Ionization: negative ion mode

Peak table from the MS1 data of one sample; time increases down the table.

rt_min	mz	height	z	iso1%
11.41	195.912	3.0e0	-	-
11.42	187.858	8.1e0	-	-
11.42	112.984	1.5e1	-	-
11.42	173.869	1.1e1	-	-
11.43	265.144	3.9e1	-	-
11.43	162.987	1.7e1	-	-
11.44	144.924	3.2e1	-	-
11.44	103.922	1.3e1	-	-
11.45	297.152	2.5e1	-	-
11.45	134.899	2.0e1	-	-
11.46	125.929	3.2e1	-	-
11.47	265.148	3.9e1	-	-
11.47	102.949	3.1e1	-	-
11.47	122.900	5.1e0	-	-
11.47	171.879	3.6e0	-	-
11.48	119.915	5.1e0	-	-
11.48	343.799	4.1e0	-	-
11.48	134.896	2.3e1	-	-
11.48	815.511	7.1e0	-	-
11.49	183.011	1.2e1	-	-
11.49	122.895	5.1e0	-	-
11.50	118.931	1.4e1	-	-
11.50	162.978	1.1e1	-	-
11.50	178.984	9.1e0	-	-
11.50	112.988	8.1e0	-	-
11.50	135.904	8.1e0	-	-
11.51	112.984	1.1e1	-	-
11.51	125.875	1.0e1	-	-
11.52	505.259	1.4e1	-	-
11.53	162.982	1.9e1	-	-
11.53	146.938	1.7e1	-	-
11.55	126.934	9.1e0	-	-
11.56	101.934	1.5e1	-	-
11.57	117.930	3.8e1	-	-
11.57	144.927	2.8e1	-	-
11.57	118.931	2.0e1	-	-
11.57	143.989	8.1e0	-	-
11.58	145.926	1.7e1	-	-
11.58	171.927	7.4e0	-	-
11.60	136.896	1.1e1	-	-
11.60	187.849	7.1e0	-	-
11.61	486.294	4.1e0	-	-
11.62	707.471	1.1e1	-	-
11.63	114.935	1.7e1	-	-
11.63	741.464	1.1e1	-	-
11.64	134.894	2.2e1	-	-
11.64	476.174	4.1e0	-	-
11.64	206.976	2.5e1	-	-
11.64	113.924	6.1e0	-	-
11.64	969.435	4.1e0	-	-
11.65	297.156	1.7e1	-	-
11.65	653.353	6.1e0	-	-
11.65	683.445	5.1e0	-	-
11.66	187.983	9.1e0	-	-
11.66	175.876	7.1e0	-	-
11.67	200.867	1.3e1	-	-
11.67	127.871	7.1e0	-	-
11.68	144.923	3.4e1	-	-
11.68	126.930	8.1e0	-	-
11.69	103.920	1.0e1	-	-
11.69	128.931	7.1e0	-	-
11.69	117.927	3.0e1	-	-
11.69	206.971	2.6e1	-	-
11.69	102.947	2.3e1	-	-
11.69	114.939	1.8e1	-	-
11.69	172.865	1.6e1	-	-
11.70	297.152	2.3e1	-	-
11.70	132.903	3.0e0	-	-
11.71	183.012	1.3e1	-	-
11.71	118.926	9.6e0	-	-
11.73	146.935	1.1e1	-	-
11.74	173.868	1.7e1	-	-
11.75	125.930	3.6e1	-	-
11.76	162.984	1.7e1	-	-
11.76	187.979	9.4e0	-	-
11.76	150.918	4.1e0	-	-
11.79	137.009	3.1e1	-	-
11.79	142.942	6.1e0	-	-
11.80	265.146	3.5e1	-	-
11.80	190.922	7.1e0	-	-
11.81	162.979	1.3e1	-	-
11.81	143.989	6.1e0	-	-
11.82	117.930	3.1e1	-	-
11.83	178.974	1.4e1	-	-
11.85	178.980	1.1e1	-	-
11.85	160.910	4.4e0	-	-
11.86	206.975	1.9e1	-	-
11.86	297.143	1.5e1	-	-
11.86	218.868	8.0e0	-	-
11.86	111.937	5.1e0	-	-
11.87	134.986	1.1e1	-	-
11.87	300.879	8.1e0	-	-
11.88	136.893	9.1e0	-	-
11.89	265.146	3.5e1	-	-
11.89	187.982	1.0e1	-	-
11.89	126.931	8.1e0	-	-
11.89	173.932	5.7e0	-	-
11.89	161.909	3.0e0	-	-
11.90	190.930	1.0e1	-	-
11.90	311.163	9.7e0	-	-
11.90	831.482	4.1e0	-	-
11.90	177.889	3.0e0	-	-
11.91	142.950	3.0e0	-	-
11.92	144.923	2.9e1	-	-
11.92	114.934	1.9e1	-	-
11.92	192.930	3.9e0	-	-
11.93	162.984	1.7e1	-	-
11.94	146.939	1.6e1	-	-
11.94	118.994	1.2e1	-	-
11.95	137.007	3.0e1	-	-
11.95	178.975	1.0e1	-	-
11.95	171.930	6.1e0	-	-
11.96	265.150	2.2e1	-	-
11.96	173.875	1.5e1	-	-
11.97	102.949	2.6e1	-	-
11.97	112.987	1.0e1	-	-
11.97	103.920	8.1e0	-	-
11.97	136.895	6.1e0	-	-
11.98	145.932	1.6e1	-	-
11.98	141.926	5.1e0	-	-
11.98	109.941	5.1e0	-	-
11.99	621.441	6.1e0	-	-
11.99	161.914	5.1e0	-	-
12.00	104.933	5.7e0	-	-
12.00	128.929	4.2e0	-	-
12.01	192.928	5.1e0	-	-
12.02	100.934	5.7e1	-	-
12.02	118.934	1.1e1	-	-
12.03	117.928	3.2e1	-	-
12.03	102.946	2.1e1	-	-
12.03	187.860	5.1e0	-	-
12.04	137.012	2.4e1	-	-
12.04	485.286	1.9e1	-	-
12.05	187.981	1.3e1	-	-
12.05	200.840	4.1e0	-	-
12.08	154.941	9.1e0	-	-
12.08	110.945	6.1e0	-	-
12.08	143.992	7.0e0	-	-
12.08	113.925	4.8e0	-	-
12.09	134.897	2.3e1	-	-
12.09	136.890	1.0e1	-	-
12.09	274.787	4.1e0	-	-
12.10	103.921	1.1e1	-	-
12.10	486.298	6.1e0	-	-
12.11	178.979	1.2e1	-	-
12.12	707.458	1.8e1	-	-
12.12	135.907	1.1e1	-	-
12.13	118.931	1.6e1	-	-
12.13	169.883	7.2e0	-	-
12.13	114.937	2.1e1	-	-
12.13	134.990	1.0e1	-	-
12.15	187.856	1.4e1	-	-
12.15	172.875	1.3e1	-	-
12.16	144.928	2.9e1	-	-
12.16	445.226	1.6e1	-	-
12.16	311.166	1.6e1	-	-
12.16	685.471	7.1e0	-	-
12.16	142.945	5.0e0	-	-
12.17	501.131	5.1e0	-	-
12.19	206.977	2.0e1	-	-
12.19	118.990	7.1e0	-	-
12.20	272.794	1.7e1	-	-
12.20	217.855	1.0e1	-	-
12.20	831.477	9.0e0	-	-
12.21	113.926	8.1e0	-	-
12.22	199.853	1.7e1	-	-
12.22	118.928	1.5e1	-	-
12.22	162.981	1.5e1	-	-
12.23	183.016	1.6e1	-	-
12.23	172.869	1.2e1	-	-
12.23	210.953	4.1e0	-	-
12.24	128.927	9.9e0	-	-
12.24	190.927	6.1e0	-	-
12.26	144.924	3.2e1	-	-
12.26	112.987	1.3e1	-	-
12.29	339.200	7.9e0	-	-
12.29	173.931	7.1e0	-	-
12.30	368.985	6.1e0	-	-
12.30	831.530	4.2e0	-	-
12.30	445.237	2.0e1	-	-
12.30	172.866	1.4e1	-	-
12.30	103.924	8.2e0	-	-
12.30	135.901	7.4e0	-	-
12.30	123.905	6.4e0	-	-
12.31	118.929	1.5e1	-	-
12.31	683.451	1.2e1	-	-
12.31	178.975	1.1e1	-	-
12.32	173.872	1.4e1	-	-
12.32	187.861	7.1e0	-	-
12.33	681.409	6.1e0	-	-
12.34	707.472	2.2e1	-	-
12.34	232.824	3.0e0	-	-
12.36	182.894	6.1e0	-	-
12.36	154.939	4.1e0	-	-
12.37	125.930	3.4e1	-	-
12.38	127.929	5.1e0	-	-
12.39	101.935	1.1e1	-	-
12.39	325.181	6.1e0	-	-
12.40	103.918	1.0e1	-	-
12.40	835.543	3.0e0	-	-
12.41	206.967	2.1e1	-	-
12.41	815.491	1.5e1	-	-
12.41	118.927	9.1e0	-	-
12.42	145.928	1.2e1	-	-
12.42	134.991	1.0e1	-	-
12.43	297.244	1.2e1	-	-
12.44	113.925	8.1e0	-	-
12.45	176.862	6.1e0	-	-
12.48	144.923	3.4e1	-	-
12.48	178.979	1.4e1	-	-
12.48	174.866	1.3e1	-	-
12.48	145.922	1.1e1	-	-
12.48	190.923	8.1e0	-	-
12.49	429.794	6.1e0	-	-
12.49	119.915	5.1e0	-	-
12.50	126.925	5.1e0	-	-
12.51	485.277	3.0e1	-	-
12.51	217.859	7.1e0	-	-
12.52	117.929	3.8e1	-	-
12.52	146.937	1.6e1	-	-
12.52	206.972	2.4e1	-	-
12.52	102.948	2.4e1	-	-
12.54	118.929	1.3e1	-	-
12.55	189.858	8.1e0	-	-
12.56	199.853	1.8e1	-	-
12.56	136.894	1.3e1	-	-
12.56	134.987	1.0e1	-	-
12.57	174.870	1.4e1	-	-
12.57	297.237	8.1e0	-	-
12.57	707.471	2.5e1	-	-
12.57	134.991	8.1e0	-	-
12.57	126.936	7.1e0	-	-
12.57	101.947	6.8e0	-	-
12.58	741.465	1.8e1	-	-
12.58	200.854	1.5e1	-	-
12.60	112.985	1.3e1	-	-
12.60	325.184	6.1e0	-	-
12.61	135.902	5.4e0	-	-
12.62	136.891	8.4e0	-	-
12.62	742.485	8.1e0	-	-
12.62	118.994	1.2e1	-	-
12.62	816.508	1.0e1	-	-
12.63	199.848	1.7e1	-	-
12.63	173.875	1.3e1	-	-
12.64	178.979	1.0e1	-	-
12.64	627.645	6.1e0	-	-
12.65	114.936	1.9e1	-	-
12.65	127.934	7.1e0	-	-
12.67	101.934	1.5e1	-	-
12.68	145.925	1.0e1	-	-
12.68	344.865	6.2e0	-	-
12.68	103.921	7.1e0	-	-
12.69	708.464	1.5e1	-	-
12.69	272.788	1.0e1	-	-
12.71	144.925	2.9e1	-	-
12.71	122.895	3.0e0	-	-
12.72	206.976	1.9e1	-	-
12.73	311.168	5.4e1	-	-
12.73	114.934	2.0e1	-	-
12.73	128.935	7.1e0	-	-
12.73	123.901	7.1e0	-	-
12.73	112.989	1.0e1	-	-
12.74	134.894	2.2e1	-	-
12.74	183.021	7.3e0	-	-
12.74	126.936	7.1e0	-	-
12.74	475.800	5.1e0	-	-
12.75	118.931	1.3e1	-	-
12.75	216.859	1.2e1	-	-
12.75	715.182	3.0e0	-	-
12.77	137.009	2.6e1	-	-
12.77	101.926	1.1e1	-	-
12.77	401.794	8.1e0	-	-
12.77	136.896	6.1e0	-	-
12.78	173.870	1.2e1	-	-
12.79	126.930	7.0e0	-	-
12.79	217.856	6.7e0	-	-
12.79	158.939	4.1e0	-	-
12.79	707.449	2.4e1	-	-
12.79	183.866	8.1e0	-	-
12.79	123.905	7.1e0	-	-
12.80	178.979	1.6e1	-	-
12.81	120.900	5.1e0	-	-
12.81	161.904	5.1e0	-	-
12.83	198.869	7.1e0	-	-
12.84	145.931	1.8e1	-	-
12.84	125.931	3.8e1	-	-
12.85	174.866	1.8e1	-	-
12.85	518.961	1.4e1	-	-
12.86	134.895	2.3e1	-	-
12.86	136.896	1.0e1	-	-
12.88	593.178	5.1e0	-	-
12.89	117.930	3.3e1	-	-
12.89	114.936	2.2e1	-	-
12.89	109.944	5.1e0	-	-
12.90	683.472	1.3e1	-	-
12.90	163.907	4.1e0	-	-
12.90	162.985	1.5e1	-	-
12.91	311.165	4.1e1	-	-
12.91	134.898	2.6e1	-	-
12.91	486.282	2.6e1	-	-
12.91	126.930	5.1e0	-	-
12.92	137.007	2.7e1	-	-
12.92	102.948	2.1e1	-	-
12.93	685.461	9.1e0	-	-
12.94	134.989	9.1e0	-	-
12.94	742.496	7.6e0	-	-
12.95	113.925	1.0e1	-	-
12.95	486.277	3.0e1	-	-
12.95	199.856	1.8e1	-	-
12.95	173.873	1.0e1	-	-
12.96	200.864	1.6e1	-	-
12.97	134.893	2.5e1	-	-
12.97	101.935	1.6e1	-	-
12.97	709.489	1.1e1	-	-
12.98	144.928	2.7e1	-	-
12.98	165.900	5.8e0	-	-
12.99	127.932	5.1e0	-	-
13.00	169.878	8.1e0	-	-
13.01	102.950	2.6e1	-	-
13.01	173.924	6.0e0	-	-
13.01	135.899	5.1e0	-	-
13.01	134.994	8.1e0	-	-
13.01	445.234	6.1e0	-	-
13.02	145.935	1.0e1	-	-
13.02	141.923	5.1e0	-	-
13.03	815.492	2.1e1	1	57
13.03	136.897	1.2e1	-	-
13.03	685.467	9.0e0	-	-
13.04	118.930	1.7e1	-	-
13.04	113.928	1.0e1	-	-
13.05	486.288	2.9e1	-	-
13.05	128.931	7.1e0	-	-
13.05	187.984	6.1e0	-	-
13.07	189.861	7.1e0	-	-
13.07	201.859	6.1e0	-	-
13.07	163.899	6.1e0	-	-
13.08	481.306	3.5e0	-	-
13.09	218.881	3.0e0	-	-
13.11	311.171	2.8e1	-	-
13.11	118.926	1.1e1	-	-
13.12	833.516	1.3e1	-	-
13.13	486.280	3.1e1	-	-
13.15	831.528	9.1e0	-	-
13.15	684.457	8.4e0	-	-
13.16	270.868	9.1e0	-	-
13.16	118.994	7.1e0	-	-
13.16	637.134	6.1e0	-	-
13.16	210.947	4.1e0	-	-
13.16	975.382	3.0e0	-	-
13.17	134.986	9.1e0	-	-
13.17	129.928	6.1e0	-	-
13.18	137.009	3.5e1	-	-
13.18	114.937	2.1e1	-	-
13.18	172.866	1.5e1	-	-
13.20	543.735	3.0e0	-	-
13.21	486.288	2.9e1	-	-
13.21	101.931	1.4e1	-	-
13.21	178.974	6.1e0	-	-
13.22	312.176	8.1e0	-	-
13.23	272.786	1.4e1	-	-
13.24	137.011	4.2e1	-	-
13.24	183.012	8.4e0	-	-
13.25	683.468	2.3e1	-	-
13.25	311.167	2.2e1	-	-
13.25	641.393	1.0e1	-	-
13.25	118.995	7.1e0	-	-
13.25	542.703	4.1e0	-	-
13.25	1049.393	3.0e0	-	-
13.26	102.947	2.2e1	-	-
13.26	815.481	2.2e1	-	-
13.26	119.913	6.1e0	-	-
13.27	202.931	8.1e0	-	-
13.27	1186.745	3.0e0	-	-
13.28	299.264	9.1e0	-	-
13.28	815.509	2.1e1	-	-
13.28	118.927	1.8e1	-	-
13.28	127.927	8.1e0	-	-
13.29	486.280	3.0e1	-	-
13.29	174.867	1.7e1	-	-
13.29	136.893	1.5e1	-	-
13.29	855.370	5.1e0	-	-
13.32	713.168	1.0e1	-	-
13.32	641.393	8.1e0	-	-
13.33	683.459	2.2e1	-	-
13.33	745.521	7.1e0	-	-
13.34	135.897	9.1e0	-	-
13.34	178.981	1.0e1	-	-
13.35	123.902	1.0e1	-	-
13.35	457.794	7.1e0	-	-
13.37	199.854	2.8e1	-	-
13.37	113.925	1.8e1	-	-
13.38	486.285	3.1e1	-	-
13.39	144.923	3.5e1	-	-
13.39	708.456	2.6e1	-	-
13.39	270.866	6.1e0	-	-
13.42	707.460	4.8e1	-	-
13.43	117.929	4.6e1	-	-
13.43	741.467	1.9e1	-	-
13.45	816.489	2.0e1	-	-
13.45	123.903	7.1e0	-	-
